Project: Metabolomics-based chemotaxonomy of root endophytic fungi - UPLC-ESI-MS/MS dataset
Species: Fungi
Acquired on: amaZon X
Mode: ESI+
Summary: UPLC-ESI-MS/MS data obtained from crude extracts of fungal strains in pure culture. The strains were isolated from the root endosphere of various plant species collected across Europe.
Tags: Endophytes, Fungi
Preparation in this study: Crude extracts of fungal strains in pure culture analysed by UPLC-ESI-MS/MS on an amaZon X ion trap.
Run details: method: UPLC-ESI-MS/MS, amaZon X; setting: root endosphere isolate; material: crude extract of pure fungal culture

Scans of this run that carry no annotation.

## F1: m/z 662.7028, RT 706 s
218.0414  0.160
219.0095  0.033
236.0592  0.030
336.1333  0.988
337.1297  0.206
354.1378  0.062
355.1716  0.026
449.2263  0.343
450.2167  0.056
477.2428  0.022
481.2030  0.054
489.2722  0.021
495.3325  0.023
549.2367  1.000
550.2733  0.301
551.2289  0.082
552.1987  0.029
607.4348  0.027
618.2806  0.024
643.4046  0.029
644.2410  0.024

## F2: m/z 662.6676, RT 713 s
218.0891  0.148
336.1041  0.659
337.1610  0.216
354.1276  0.078
449.1824  0.141
449.3687  0.073
450.1927  0.062
481.2567  0.059
495.1755  0.095
535.2446  0.074
543.3342  0.086
549.2564  1.000
550.2583  0.246
551.2937  0.443
552.2436  0.078
607.2595  0.106
625.3894  0.060
627.3823  0.056
638.8228  0.063
643.3445  0.132
644.1786  0.083
644.5726  0.072

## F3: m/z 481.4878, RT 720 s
177.0506  0.028
195.1571  0.022
230.9283  0.028
240.2681  0.072
241.2823  0.021
283.1365  0.266
311.0741  0.023
338.2549  0.022
353.2250  0.027
354.1136  0.039
355.2057  1.000
356.2528  0.208
357.2274  0.051
371.2508  0.060
372.2149  0.040
411.2429  0.126
421.2593  0.021
462.2740  0.050
463.2704  0.187
464.1745  0.076
465.3272  0.224
479.9183  0.024

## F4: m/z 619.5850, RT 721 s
323.1884  0.205
331.1743  0.180
332.1248  0.204
341.1163  0.242
396.3660  0.176
437.2237  0.562
452.2720  0.302
479.3148  0.457
489.3840  0.223
499.4118  0.308
525.7406  0.307
558.8972  0.172
560.1832  0.160
575.3229  0.206
583.2941  0.304
584.5050  0.160
600.3516  0.550
601.3535  1.000
602.2683  0.790
602.4445  0.171
603.3394  0.335
611.8967  0.196

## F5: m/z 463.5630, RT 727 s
177.1103  0.085
241.0351  0.982
242.0873  0.137
305.1321  0.180
309.3543  1.000
309.9972  0.057
310.2857  0.196
317.2394  0.135
319.2264  0.175
323.2278  0.071
335.1184  0.093
337.1657  0.085
347.3030  0.056
361.3164  0.063
403.2013  0.100
407.2094  0.058
408.3560  0.076
443.2293  0.058
444.2145  0.095
445.0673  0.067
445.3282  0.103
446.2576  0.135

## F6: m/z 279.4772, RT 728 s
109.1386  0.116
123.0849  0.198
125.1053  0.096
136.0867  0.094
145.0394  0.152
149.0659  0.260
151.1649  0.094
159.0855  0.127
163.0838  0.138
165.0922  0.165
167.0942  0.115
177.1575  0.118
179.9879  0.597
181.1034  0.231
187.1634  0.097
195.0993  0.140
219.1183  0.144
223.1388  0.100
243.2163  0.620
244.1096  0.197
261.1704  1.000
262.1441  0.146

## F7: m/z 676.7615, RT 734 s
196.2013  0.034
218.1259  0.166
219.0692  0.036
232.0929  0.138
233.0976  0.043
336.1301  0.937
337.1348  0.151
350.1349  0.509
351.1715  0.054
352.2250  0.035
354.1666  0.098
368.1581  0.059
449.2343  0.159
463.2535  0.271
465.3275  0.038
475.4281  0.042
549.2670  0.446
550.3065  0.119
563.2552  1.000
564.3031  0.368
565.3359  0.035
632.3995  0.036

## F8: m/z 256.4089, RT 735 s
100.0876  0.052
102.1202  1.000
107.0532  0.042
115.9746  0.164
116.1557  0.110
128.0218  0.080
130.1704  0.152
139.0705  0.046
144.1410  0.115
145.0500  0.066
153.1470  0.086
158.1456  0.339
159.1156  0.066
172.1015  0.307
185.0841  0.043
198.1156  0.083
200.0713  0.044
201.0218  0.069
213.1136  0.117
233.8501  0.139
237.1446  0.217
239.1778  0.058

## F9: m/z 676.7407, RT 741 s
218.0236  0.080
232.0829  0.079
236.0712  0.122
336.1416  0.685
337.1484  0.136
350.1769  0.428
351.2129  0.093
354.1597  0.074
449.2620  0.113
450.2267  0.112
463.2525  0.208
464.2737  0.094
481.2159  0.199
549.2228  0.439
550.1835  0.161
563.2775  1.000
564.2706  0.273
631.3098  0.071
632.3295  0.072
657.3935  0.143
658.2320  0.112
659.4067  0.098

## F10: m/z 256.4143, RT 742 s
102.0689  0.084
110.9958  0.072
123.1523  0.066
125.0919  0.046
135.1035  0.063
139.0864  0.075
141.1641  0.044
143.0969  0.047
149.1469  0.094
153.1161  0.027
157.0814  0.047
171.1373  0.205
173.1316  0.029
185.0670  0.088
195.1368  0.027
199.0981  0.062
213.1554  0.074
219.1515  0.651
220.1695  0.063
237.1648  1.000
238.1258  0.298
239.2409  0.029

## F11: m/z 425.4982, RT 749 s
161.0956  0.050
163.0120  0.049
170.9427  0.073
186.9942  0.085
189.0571  0.116
207.0579  0.066
231.1816  0.166
233.1399  0.047
245.1136  0.048
249.1593  0.086
283.1600  0.087
299.1990  0.048
301.1179  0.566
310.1544  0.053
311.0732  0.057
337.1782  0.070
365.2060  0.076
389.2482  0.241
397.1736  0.055
406.2647  0.267
407.2635  1.000
408.2984  0.197

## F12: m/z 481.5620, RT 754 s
355.1996  1.000
356.1790  0.186
357.1452  0.022
453.3328  0.138

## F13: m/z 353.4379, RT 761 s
138.9909  0.397
189.1782  0.414
207.1774  0.195
223.2050  0.043
225.0836  0.233
226.2719  0.204
233.0843  0.345
243.0833  0.110
254.0836  0.143
254.7387  0.071
274.0220  0.417
296.1429  0.032
297.1782  0.163
301.1152  0.114
309.0421  0.024
319.1851  0.209
334.0597  1.000
334.3505  0.083
335.2090  0.093
335.3999  0.155
336.2081  0.132
336.3989  0.439

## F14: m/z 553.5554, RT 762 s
273.1167  0.129
285.1156  0.125
296.2516  0.483
297.1969  0.144
313.2136  0.140
371.1228  0.173
386.6800  0.147
388.1411  0.160
409.2184  0.164
419.1579  1.000
420.1600  0.183
421.1409  0.160
425.2772  0.215
436.2830  0.179
473.2131  0.141
507.1901  0.312
510.3097  0.182
518.3307  0.220
534.3843  0.183
535.3430  0.293
536.1830  0.158
537.1960  0.408

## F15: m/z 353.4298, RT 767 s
133.0775  0.268
185.1156  0.192
238.0627  0.395
244.2099  0.220
253.2717  0.264
261.0673  0.262
277.1156  0.198
278.9596  0.217
283.1467  0.291
294.0844  0.183
295.0985  0.251
303.3030  0.279
307.3353  0.206
311.1209  0.193
320.2835  0.378
331.2092  0.242
332.2089  0.205
334.1583  1.000
335.2769  0.628
353.4281  0.364

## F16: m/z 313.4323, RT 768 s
103.1158  0.185
108.9600  0.371
123.0939  0.410
135.0842  0.267
142.9593  0.274
172.1493  0.301
173.0842  0.324
221.0390  0.387
229.1121  0.440
230.1286  0.250
239.0268  0.194
252.0161  1.000
253.1423  0.294
257.1451  0.443
260.1467  0.388
272.1154  0.563
273.1469  0.190
275.8120  0.383
277.1466  0.210
286.3586  0.501
295.1147  0.195
296.2780  0.476

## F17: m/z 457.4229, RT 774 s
157.0241  0.196
200.1798  1.000
201.1425  0.165
298.0537  0.164
300.3347  0.215
301.2037  0.530
311.1502  0.168
315.1115  0.172
321.2192  0.164
329.1904  0.223
343.1426  0.165
376.1053  0.153
411.1718  0.276
412.1454  0.201
413.2286  0.165
421.2892  0.562
423.2930  0.270
437.3319  0.197
438.2893  0.475
439.2383  0.468
440.2706  0.285
441.3702  0.183

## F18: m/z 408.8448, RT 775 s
143.0515  0.140
161.1596  0.220
169.0687  0.189
171.1319  0.158
201.1013  0.213
211.1156  0.158
213.1562  0.129
215.1453  0.130
225.1108  0.158
227.0937  0.122
229.0914  1.000
230.1129  0.225
231.1866  0.108
265.0797  0.160
267.1478  0.404
283.1258  0.287
285.1500  0.185
321.2111  0.153
339.1488  0.262
351.2824  0.206
391.2783  0.708
392.2415  0.110

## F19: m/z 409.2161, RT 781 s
221.1702  0.425
227.1614  0.215
229.1210  0.191
243.0828  0.471
249.0765  0.327
250.1496  0.606
251.1361  0.252
257.0973  0.337
265.1570  0.197
266.1041  0.697
267.2006  0.542
281.0947  0.264
283.1115  0.622
284.1523  1.000
285.1429  0.811
295.0639  0.187
339.1916  0.195
351.2214  0.221
362.2403  0.507
363.2327  0.194
389.2683  0.410
391.2522  0.746

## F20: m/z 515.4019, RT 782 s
279.0484  0.044
333.0714  0.055
335.2770  0.050
368.3085  0.052
371.2891  0.089
395.3167  0.063
396.1765  0.049
403.2903  0.063
415.1762  0.044
435.3212  1.000
436.1154  0.057
436.3829  0.115
442.2650  0.146
442.9597  0.060
455.2021  0.067
456.1882  0.062
470.4599  0.079
479.2598  0.124
496.2905  0.165
497.2771  0.248
498.3004  0.104
506.1678  0.058

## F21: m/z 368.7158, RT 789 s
142.8513  0.905
144.8972  0.071
149.1463  0.109
207.7734  0.112
211.0789  0.087
224.9283  0.149
228.2320  0.235
243.1152  0.106
248.1773  0.080
257.2089  0.103
270.1782  0.093
291.2091  0.123
313.2717  0.133
324.1473  1.000
331.9596  0.674
333.3345  0.236
348.9280  0.112
350.2310  0.586
350.9277  0.285
351.3116  0.465
352.1857  0.636
364.8654  0.287

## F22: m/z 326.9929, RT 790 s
171.9907  0.023
175.1443  0.063
186.2019  1.000
187.2046  0.220
198.8809  0.026
200.9591  0.055
209.1468  0.039
216.1409  0.035
248.1152  0.021
268.8836  0.032
269.1203  0.041
291.1155  0.054
295.0536  0.028
307.0218  0.052
311.2083  0.038

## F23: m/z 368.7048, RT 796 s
140.9910  0.324
144.1780  0.456
161.1900  0.338
168.9591  0.274
173.1154  0.254
176.8654  0.433
215.1155  0.310
241.1469  0.375
241.8978  0.334
256.1152  0.435
281.0847  0.392
303.0845  0.247
318.8426  0.242
322.6785  0.262
324.3013  1.000
329.8264  0.314
333.1157  0.816
346.0535  0.314
349.3192  0.401
350.3409  0.285
355.0843  0.363
356.9957  0.316

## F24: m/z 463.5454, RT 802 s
179.0730  0.078
315.2133  0.071
317.0997  0.069
323.1927  0.058
335.2538  0.075
337.0088  0.095
355.1977  1.000
356.1610  0.262
363.2227  0.054
383.1831  0.056
388.8344  0.094
405.2667  0.055
417.3002  0.157
421.0600  0.086
427.2708  0.084
428.3649  0.059
443.8699  0.068
444.2240  0.127
445.2256  0.255
445.3680  0.097
446.3213  0.146
447.5500  0.059

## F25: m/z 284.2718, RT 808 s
102.0948  0.061
129.0867  0.050
143.0872  0.032
149.0978  0.063
153.0655  0.058
158.0746  0.032
163.1172  0.065
167.1519  0.034
171.1258  0.051
177.1361  0.046
181.1619  0.060
185.1395  0.069
191.1825  0.034
195.1172  0.058
199.1429  0.052
213.2009  0.048
223.1167  0.042
227.0647  0.042
247.1789  0.462
248.1897  0.076
265.2371  1.000
266.2242  0.145

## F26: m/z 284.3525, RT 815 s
102.0413  0.154
116.1114  0.035
130.1247  0.043
140.9805  0.042
149.1145  0.062
151.0164  0.048
153.1640  0.066
157.1066  0.045
172.0923  0.052
177.0591  0.123
182.8039  0.061
191.1047  0.035
199.1758  0.104
205.0983  0.047
209.1723  0.061
223.2290  0.051
227.1301  0.036
243.7906  0.038
247.1767  0.661
248.1622  0.149
265.2050  1.000
266.2431  0.178

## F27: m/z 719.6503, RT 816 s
405.3025  0.315
497.2279  0.230
545.3947  0.899
546.3793  0.237
575.5721  0.218
576.4528  0.507
577.4305  0.237
578.3395  0.297
589.3302  0.235
590.4376  0.208
619.5446  0.408
645.2748  0.228
647.4492  0.243
671.4368  0.282
675.3351  0.295
681.3801  0.203
683.4181  0.341
685.4047  0.311
699.2976  0.498
701.4330  0.538
702.5743  0.225
717.4970  1.000

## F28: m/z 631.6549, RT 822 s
271.1982  0.222
310.3342  0.182
335.1331  0.285
365.9635  0.285
376.3859  0.201
399.2658  0.241
437.0850  0.197
449.2417  0.219
489.3983  0.183
546.2093  0.184
559.3950  0.579
566.3357  0.362
586.2873  0.218
594.0842  0.230
595.4012  0.499
597.7722  0.249
601.2761  1.000
612.1144  0.265
612.3238  0.224
613.3876  0.537
614.2963  0.225
630.0551  0.265

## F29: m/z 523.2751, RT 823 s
266.1364  0.309
270.2862  0.145
283.1555  0.136
300.3049  0.133
339.2417  0.189
365.1806  0.270
366.1775  0.156
377.2306  0.187
379.1940  0.163
381.2952  0.396
382.2711  0.168
463.2541  1.000
464.3298  0.186
465.2915  0.374
466.3144  0.166
477.3456  0.254
495.4239  0.208
503.3910  0.396
504.3595  0.271
505.3461  0.492
514.2043  0.133
521.3960  0.251

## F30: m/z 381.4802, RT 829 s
126.0217  0.332
133.1784  0.258
145.0834  0.091
166.1360  0.030
172.8969  0.285
217.1156  0.581
256.0635  0.573
263.2095  0.383
266.1469  0.175
295.2095  0.198
307.2286  0.023
313.1469  0.416
331.3654  0.578
342.1472  0.663
357.3615  0.080
358.9908  0.662
359.7825  1.000
361.3005  0.507
362.3340  0.339
363.2719  0.676
364.2723  0.581
365.1157  0.441
